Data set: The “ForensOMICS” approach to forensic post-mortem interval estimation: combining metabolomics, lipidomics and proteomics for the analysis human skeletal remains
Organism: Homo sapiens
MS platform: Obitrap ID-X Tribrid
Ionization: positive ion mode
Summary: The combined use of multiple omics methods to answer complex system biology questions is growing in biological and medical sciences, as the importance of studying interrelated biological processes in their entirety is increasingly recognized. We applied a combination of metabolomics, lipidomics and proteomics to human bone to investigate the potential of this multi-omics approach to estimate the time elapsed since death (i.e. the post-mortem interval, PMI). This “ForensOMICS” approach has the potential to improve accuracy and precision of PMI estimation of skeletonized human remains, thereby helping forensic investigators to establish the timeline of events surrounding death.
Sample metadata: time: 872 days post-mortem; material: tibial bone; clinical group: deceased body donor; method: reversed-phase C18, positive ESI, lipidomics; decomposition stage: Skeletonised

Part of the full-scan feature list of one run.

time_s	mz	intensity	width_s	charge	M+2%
719	793.566	8.8e5	3	-	-
719	575.504	8.4e5	7	-	-
720	549.488	9.7e5	9	-	-
720	953.649	8.4e5	6	-	-
720	867.680	6.9e5	8	-	-
720	688.435	6.5e5	6	-	-
720	881.117	5.7e5	4	-	-
720	731.961	1.3e6	9	-	-
720	866.599	1.0e6	16	-	-
720	496.385	6.4e5	19	-	-
721	819.511	1.1e6	8	-	-
721	846.831	1.1e6	3	-	-
721	904.816	5.6e5	4	-	-
722	945.712	9.0e5	9	1	-
722	798.501	6.8e5	18	-	-
722	731.459	1.8e6	10	1	-
722	945.651	1.5e6	15	1	-
722	921.692	1.3e6	13	-	-
722	841.523	1.2e6	3	-	-
723	1184.845	1.9e6	16	-	-
723	929.828	1.6e6	9	-	-
723	775.485	1.4e6	4	-	-
723	967.664	1.1e6	14	-	-
723	885.550	8.7e5	5	2	-
723	1126.830	8.7e5	12	-	-
723	913.797	8.3e5	4	-	-
723	1011.691	7.4e5	3	-	-
723	932.137	7.3e5	19	-	-
723	863.537	6.9e5	8	-	-
723	793.565	6.5e5	3	-	-
723	572.934	6.5e5	19	-	-
723	941.837	6.4e5	8	-	-
723	1098.799	6.1e5	7	-	-
724	990.179	9.4e5	13	-	-
725	1185.848	1.2e6	10	-	-
725	842.025	7.6e5	5	-	-
725	919.713	7.6e5	8	-	-
725	933.831	6.5e5	11	-	-
725	949.803	1.1e6	4	-	-
725	893.699	9.6e5	10	1	-
726	940.830	1.1e6	7	-	-
726	776.488	5.7e5	6	-	-
727	948.802	1.2e6	6	-	-
727	932.827	1.1e6	7	-	-
727	958.843	9.6e5	8	-	-
727	478.975	5.8e5	13	-	-
728	567.027	1.0e6	6	-	-
728	510.034	8.6e5	17	-	-
728	581.703	8.2e5	19	-	-
728	538.011	7.4e5	17	-	-
731	535.902	2.0e6	19	-	-
731	813.693	1.8e6	5	1	-
731	782.723	1.8e6	5	1	-
731	519.043	1.4e6	7	3	-
731	598.086	1.2e6	12	-	-
731	549.062	1.1e6	18	-	-
731	469.361	1.0e6	23	-	-
731	567.362	7.1e5	16	-	-
731	569.069	6.5e5	25	-	-
731	596.713	6.0e5	11	-	-
731	505.390	2.9e6	17	-	-
731	577.744	2.4e6	16	-	-
731	592.754	1.8e6	18	-	-
731	533.718	1.8e6	19	-	-
731	550.419	1.5e6	22	-	-
731	558.417	1.2e6	17	-	-
731	491.876	1.2e6	16	-	-
731	552.352	9.0e5	6	3	-
731	607.764	9.0e5	9	-	-
731	508.326	8.2e5	11	3	-
731	680.807	7.3e5	5	-	-
731	598.420	6.5e5	15	-	-
732	578.413	1.2e6	17	-	-
732	627.437	7.7e5	14	-	-
733	636.446	1.5e6	6	-	-
733	523.001	1.0e6	4	3	-
733	651.790	9.0e5	5	-	-
733	592.420	2.0e6	19	-	-
733	607.429	1.7e6	15	-	-
733	539.050	1.5e6	11	-	-
733	593.089	1.1e6	19	-	-
733	611.053	6.5e5	12	-	-
733	469.863	5.9e5	15	-	-
734	891.740	2.9e6	7	1	17
734	881.698	6.1e5	7	1	-
735	978.847	9.3e5	8	1	52
736	554.394	6.2e5	14	-	-
736	539.719	5.9e5	9	-	-
736	483.377	1.6e6	18	-	-
737	929.756	2.5e6	7	-	-
737	568.400	1.2e6	15	-	-
737	537.677	1.1e6	3	-	-
737	611.388	5.8e5	10	3	-
737	912.800	1.2e6	8	1	-
737	597.751	1.1e6	19	-	-
737	749.540	5.9e5	16	-	-
738	930.760	1.6e6	8	1	-
738	582.037	6.6e5	22	-	-
740	578.079	2.0e6	16	-	-
740	607.095	1.9e6	16	1	-
